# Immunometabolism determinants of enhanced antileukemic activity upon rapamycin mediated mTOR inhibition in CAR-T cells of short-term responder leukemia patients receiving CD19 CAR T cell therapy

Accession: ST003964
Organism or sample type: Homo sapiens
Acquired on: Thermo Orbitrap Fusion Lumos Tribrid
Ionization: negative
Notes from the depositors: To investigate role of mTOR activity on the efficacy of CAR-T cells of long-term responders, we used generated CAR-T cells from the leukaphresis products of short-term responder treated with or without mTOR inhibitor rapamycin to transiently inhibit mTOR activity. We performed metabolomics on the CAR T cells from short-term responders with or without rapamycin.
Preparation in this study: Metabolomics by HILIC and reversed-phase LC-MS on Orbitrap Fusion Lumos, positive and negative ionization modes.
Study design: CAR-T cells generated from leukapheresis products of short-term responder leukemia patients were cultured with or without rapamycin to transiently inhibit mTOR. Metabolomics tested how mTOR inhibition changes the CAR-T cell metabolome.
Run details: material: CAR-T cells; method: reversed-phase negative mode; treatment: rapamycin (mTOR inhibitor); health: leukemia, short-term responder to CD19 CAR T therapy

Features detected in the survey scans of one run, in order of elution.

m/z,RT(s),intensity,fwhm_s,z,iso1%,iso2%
711.8380,58,7.1e5,4,-,-,-
342.8729,58,6.9e5,5,-,-,-
478.8479,58,6.9e5,5,-,-,-
770.8655,58,6.9e5,4,-,-,-
396.8913,58,5.5e5,5,-,-,-
501.8630,58,5.3e5,5,-,-,-
838.8526,58,4.3e5,5,-,-,-
446.9044,58,3.8e5,5,-,-,-
582.8799,58,3.6e5,4,-,-,-
433.8755,58,3.5e5,5,-,-,-
274.8852,58,3.5e5,5,-,-,-
514.8928,58,3.3e5,5,-,-,-
462.8786,58,3.2e5,7,-,-,-
650.8679,58,3.2e5,5,1,54,-
598.8538,58,3.0e5,6,-,-,-
569.8503,58,3.0e5,3,-,-,-
637.8383,58,2.9e5,3,-,-,-
530.8658,58,2.8e5,6,-,-,-
532.8662,58,2.8e5,3,-,-,-
464.8787,58,2.7e5,4,-,-,-
320.8909,58,2.6e5,3,-,-,-
238.9317,58,2.5e5,5,-,-,-
600.8542,58,2.5e5,3,-,-,-
734.8283,58,2.4e5,5,-,-,-
666.8414,58,2.3e5,5,-,-,-
312.9429,58,2.0e5,3,-,-,-
334.9236,58,1.9e5,5,-,-,-
668.8419,58,1.9e5,3,-,-,-
110.9700,58,1.6e5,3,-,-,-
297.9008,58,1.4e5,4,-,-,-
102.9568,58,1.2e5,4,-,-,-
781.8636,59,5.6e5,4,-,-,-
779.8244,59,5.5e5,5,-,-,-
546.8354,59,5.4e5,5,-,-,-
786.3435,59,5.3e5,5,2,65,-
614.8235,59,5.0e5,5,-,-,-
752.3491,59,4.6e5,6,-,-,-
713.8760,59,4.4e5,4,2,54,-
886.7724,59,3.9e5,4,-,-,-
682.8108,59,3.8e5,5,-,-,-
847.8105,59,3.5e5,5,-,-,-
679.8819,59,3.4e5,3,-,-,-
954.7599,59,3.1e5,5,-,-,-
718.3560,59,3.0e5,6,2,115,-
750.7980,59,3.0e5,5,-,-,-
818.7858,59,2.8e5,5,-,-,-
906.8404,59,2.6e5,3,-,-,-
703.8418,59,2.6e5,3,-,-,-
891.8309,59,2.5e5,4,-,-,-
1022.7480,59,2.0e5,3,-,-,-
816.3580,59,1.9e5,3,2,94,-
580.8650,59,1.8e5,3,-,-,-
747.8693,60,5.6e5,4,1,25,-
854.3304,60,4.8e5,5,2,76,-
849.8507,60,4.8e5,4,-,-,-
820.3367,60,4.7e5,6,-,-,-
815.8567,60,4.2e5,3,1,41,-
883.8442,60,4.0e5,5,-,-,-
888.3239,60,4.0e5,5,-,-,-
737.8356,60,3.9e5,6,-,-,-
956.3108,60,3.5e5,6,-,-,-
771.8295,60,3.3e5,5,-,-,-
922.3179,60,3.3e5,6,2,71,-
857.8373,60,3.2e5,3,-,-,-
823.8441,60,3.1e5,4,-,-,-
873.8104,60,3.1e5,5,-,-,-
789.8502,60,3.0e5,3,-,-,-
917.8374,60,2.7e5,4,-,-,-
985.8242,60,2.6e5,3,-,-,-
290.9347,60,2.5e5,5,-,-,-
941.7983,60,2.3e5,5,-,-,-
974.8277,60,2.3e5,6,-,-,-
721.8629,60,2.2e5,4,-,-,-
820.8378,60,2.0e5,3,-,-,-
729.8502,60,1.9e5,5,-,-,-
748.3703,60,1.7e5,3,2,80,-
687.8702,60,1.7e5,4,-,-,-
1058.2933,60,1.7e5,4,-,-,-
805.8231,60,3.2e5,5,-,-,-
755.8565,60,3.2e5,5,-,-,-
839.8163,60,3.0e5,6,-,-,-
753.8523,60,2.8e5,4,-,-,-
669.8477,60,2.7e5,4,-,-,-
907.8041,60,2.5e5,4,-,-,-
1053.8072,60,2.3e5,6,-,-,-
821.8396,60,2.3e5,3,-,-,-
993.8125,60,2.0e5,3,-,-,-
915.7973,60,1.8e5,4,-,-,-
933.8127,60,1.7e5,3,-,-,-
983.7829,60,1.6e5,3,-,-,-
1027.8058,60,1.6e5,3,-,-,-
951.8317,61,4.1e5,6,-,-,-
1269.7739,61,4.1e5,5,-,-,-
1042.8154,61,3.7e5,6,-,-,-
1110.8034,61,2.6e5,4,-,-,-
1291.7676,61,2.1e5,3,-,-,-
923.8201,61,2.1e5,5,-,-,-
1009.7853,61,1.9e5,3,-,-,-
1121.7919,61,1.9e5,5,-,-,-
382.9198,61,3.6e5,6,-,-,-
